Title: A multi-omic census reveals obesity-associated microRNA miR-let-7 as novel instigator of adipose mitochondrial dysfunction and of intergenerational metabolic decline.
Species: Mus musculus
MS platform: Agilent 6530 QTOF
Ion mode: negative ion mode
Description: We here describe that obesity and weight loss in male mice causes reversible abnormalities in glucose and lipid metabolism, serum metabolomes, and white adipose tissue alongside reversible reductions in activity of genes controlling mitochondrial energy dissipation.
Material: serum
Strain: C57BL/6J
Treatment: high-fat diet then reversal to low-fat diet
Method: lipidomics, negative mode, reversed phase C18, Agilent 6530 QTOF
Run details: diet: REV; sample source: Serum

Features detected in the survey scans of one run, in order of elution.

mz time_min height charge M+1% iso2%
308.002 11.39 1.3e3 - - -
100.998 11.39 2.5e3 - - -
288.015 11.39 2.5e3 - - -
113.072 11.39 2.5e3 - - -
155.002 11.40 3.1e3 - - -
440.999 11.40 1.7e3 - - -
745.014 11.40 1.3e3 - - -
146.973 11.40 1.1e3 - - -
792.859 11.41 1.5e3 - - -
240.098 11.41 1.5e3 - - -
138.020 11.41 1.3e3 - - -
717.029 11.41 1.2e3 - - -
888.997 11.41 1.1e3 - - -
387.198 11.42 2.6e3 - - -
401.138 11.43 1.1e3 - - -
311.170 11.44 2.4e3 - - -
358.993 11.44 1.9e3 - - -
465.016 11.44 1.4e3 - - -
266.149 11.44 1.2e3 - - -
217.122 11.44 2.3e3 - - -
381.223 11.44 1.1e3 - - -
520.969 11.45 1.9e3 - - -
195.086 11.46 1.4e3 - - -
225.993 11.47 1.4e3 - - -
297.081 11.47 1.4e3 - - -
397.225 11.47 1.3e3 - - -
732.994 11.47 1.2e3 - - -
520.962 11.48 2.0e3 - - -
225.023 11.48 1.9e3 - - -
529.013 11.48 1.6e3 - - -
341.108 11.48 2.2e3 - - -
769.002 11.48 1.1e3 - - -
155.028 11.49 1.6e3 - - -
212.098 11.49 1.4e3 - - -
663.021 11.49 1.2e3 - - -
711.018 11.49 1.2e3 - - -
239.001 11.49 1.1e3 - - -
155.001 11.50 2.7e3 - - -
203.030 11.50 1.9e3 - - -
363.138 11.50 1.1e3 - - -
176.055 11.50 1.1e3 - - -
294.182 11.51 1.1e3 - - -
288.016 11.52 2.8e3 1 31 -
397.229 11.52 1.3e3 - - -
261.136 11.52 1.1e3 - - -
271.084 11.52 1.1e3 - - -
538.023 11.52 1.1e3 - - -
1037.005 11.53 1.4e3 - - -
339.197 11.53 1.3e3 - - -
238.997 11.53 1.3e3 - - -
169.057 11.53 1.1e3 - - -
217.122 11.53 2.4e3 - - -
341.110 11.53 1.9e3 - - -
179.059 11.53 1.5e3 - - -
274.962 11.53 1.1e3 - - -
469.203 11.54 1.7e3 - - -
529.030 11.54 1.6e3 - - -
181.067 11.54 1.4e3 - - -
297.149 11.54 1.2e3 - - -
130.945 11.54 1.2e3 - - -
465.009 11.54 1.1e3 - - -
724.996 11.55 1.7e3 - - -
487.303 11.55 1.6e3 - - -
382.132 11.55 1.2e3 - - -
139.007 11.55 1.2e3 - - -
307.998 11.56 1.4e3 - - -
337.232 11.57 1.7e3 - - -
373.199 11.57 1.2e3 - - -
814.991 11.57 1.1e3 - - -
288.012 11.58 2.6e3 - - -
390.001 11.58 2.0e3 - - -
915.011 11.58 1.4e3 - - -
859.011 11.58 1.4e3 - - -
155.005 11.58 3.0e3 - - -
179.057 11.58 1.7e3 - - -
487.308 11.58 1.5e3 - - -
225.998 11.58 1.5e3 - - -
292.029 11.58 1.1e3 - - -
827.007 11.58 1.1e3 - - -
875.008 11.59 1.1e3 - - -
480.979 11.59 1.1e3 - - -
159.077 11.60 2.7e3 - - -
276.992 11.61 2.3e3 - - -
421.156 11.61 2.0e3 - - -
375.176 11.61 1.6e3 - - -
423.133 11.61 1.5e3 - - -
611.012 11.61 1.4e3 - - -
367.006 11.61 1.1e3 - - -
401.133 11.62 1.2e3 - - -
529.016 11.63 1.8e3 - - -
155.001 11.63 2.4e3 - - -
663.030 11.63 1.6e3 - - -
155.027 11.64 1.7e3 - - -
553.031 11.64 1.5e3 - - -
146.971 11.64 1.3e3 - - -
225.994 11.64 1.3e3 - - -
271.086 11.64 1.1e3 - - -
221.002 11.65 1.4e3 - - -
605.000 11.66 1.7e3 - - -
456.026 11.66 1.2e3 - - -
101.018 11.67 1.8e3 - - -
297.082 11.67 1.8e3 - - -
202.033 11.67 1.6e3 - - -
239.002 11.67 1.3e3 - - -
464.133 11.67 1.1e3 - - -
827.005 11.68 1.2e3 - - -
381.225 11.68 1.1e3 - - -
285.023 11.68 1.1e3 - - -
159.076 11.68 2.4e3 - - -
101.002 11.68 2.3e3 - - -
225.997 11.69 1.5e3 - - -
233.030 11.70 1.2e3 - - -
848.985 11.71 1.4e3 - - -
363.249 11.72 1.1e3 - - -
288.016 11.73 3.0e3 - - -
234.975 11.73 1.2e3 - - -
297.084 11.73 1.4e3 - - -
139.006 11.73 1.3e3 - - -
373.204 11.73 1.1e3 - - -
472.006 11.74 1.8e3 - - -
663.032 11.74 1.7e3 - - -
717.028 11.74 1.2e3 - - -
155.004 11.75 2.9e3 - - -
745.016 11.75 1.3e3 - - -
547.020 11.75 1.2e3 - - -
693.003 11.77 1.3e3 - - -
627.216 11.77 1.2e3 - - -
271.085 11.77 1.1e3 - - -
799.023 11.77 1.1e3 - - -
454.115 11.77 1.1e3 - - -
225.025 11.78 1.9e3 - - -
423.132 11.78 1.4e3 - - -
181.071 11.78 1.1e3 - - -
378.098 11.78 1.1e3 - - -
364.977 11.79 2.3e3 - - -
469.275 11.79 1.3e3 - - -
142.116 11.79 1.3e3 - - -
403.120 11.79 1.3e3 - - -
489.287 11.79 1.3e3 - - -
337.229 11.79 1.2e3 - - -
769.002 11.79 1.1e3 - - -
101.002 11.81 2.3e3 - - -
301.008 11.81 1.9e3 - - -
827.008 11.81 1.1e3 - - -
356.966 11.82 1.7e3 - - -
340.124 11.82 1.4e3 - - -
383.014 11.82 1.2e3 - - -
339.199 11.82 1.1e3 - - -
449.007 11.82 2.0e3 - - -
212.097 11.82 1.3e3 - - -
422.130 11.83 2.9e3 - - -
102.934 11.83 1.2e3 - - -
718.016 11.83 1.1e3 - - -
469.202 11.84 2.0e3 - - -
100.998 11.84 1.8e3 - - -
219.007 11.84 1.5e3 - - -
146.969 11.84 1.4e3 - - -
718.024 11.84 1.1e3 - - -
160.975 11.85 2.6e3 - - -
487.309 11.85 1.1e3 - - -
171.097 11.85 1.1e3 - - -
650.998 11.85 1.1e3 - - -
239.003 11.86 1.2e3 - - -
212.100 11.87 1.1e3 - - -
307.999 11.87 1.9e3 - - -
896.993 11.87 1.2e3 - - -
403.118 11.87 1.1e3 - - -
793.013 11.87 1.1e3 - - -
203.029 11.88 1.9e3 - - -
611.007 11.88 1.6e3 - - -
717.028 11.88 1.3e3 - - -
687.009 11.88 1.3e3 - - -
553.032 11.89 1.8e3 - - -
381.228 11.89 1.1e3 - - -
159.076 11.90 2.4e3 - - -
202.031 11.92 1.2e3 - - -
551.214 11.92 1.7e3 - - -
401.133 11.92 1.2e3 - - -
827.009 11.92 1.2e3 - - -
523.002 11.93 1.8e3 - - -
478.990 11.93 1.5e3 - - -
447.024 11.94 3.0e3 1 31 -
717.037 11.94 1.4e3 - - -
814.991 11.94 1.3e3 - - -
192.959 11.94 1.3e3 - - -
958.973 11.94 1.2e3 - - -
195.081 11.95 1.2e3 - - -
487.304 11.96 1.6e3 - - -
227.200 11.96 1.2e3 - - -
636.013 11.96 1.2e3 - - -
373.199 11.96 1.1e3 - - -
238.998 11.97 1.5e3 - - -
139.006 11.97 1.2e3 - - -
489.288 11.97 1.2e3 - - -
337.227 11.97 1.1e3 - - -
288.011 11.97 3.0e3 - - -
656.885 11.97 1.7e3 - - -
375.178 11.97 1.6e3 - - -
792.860 11.97 1.6e3 - - -
482.152 11.97 1.4e3 - - -
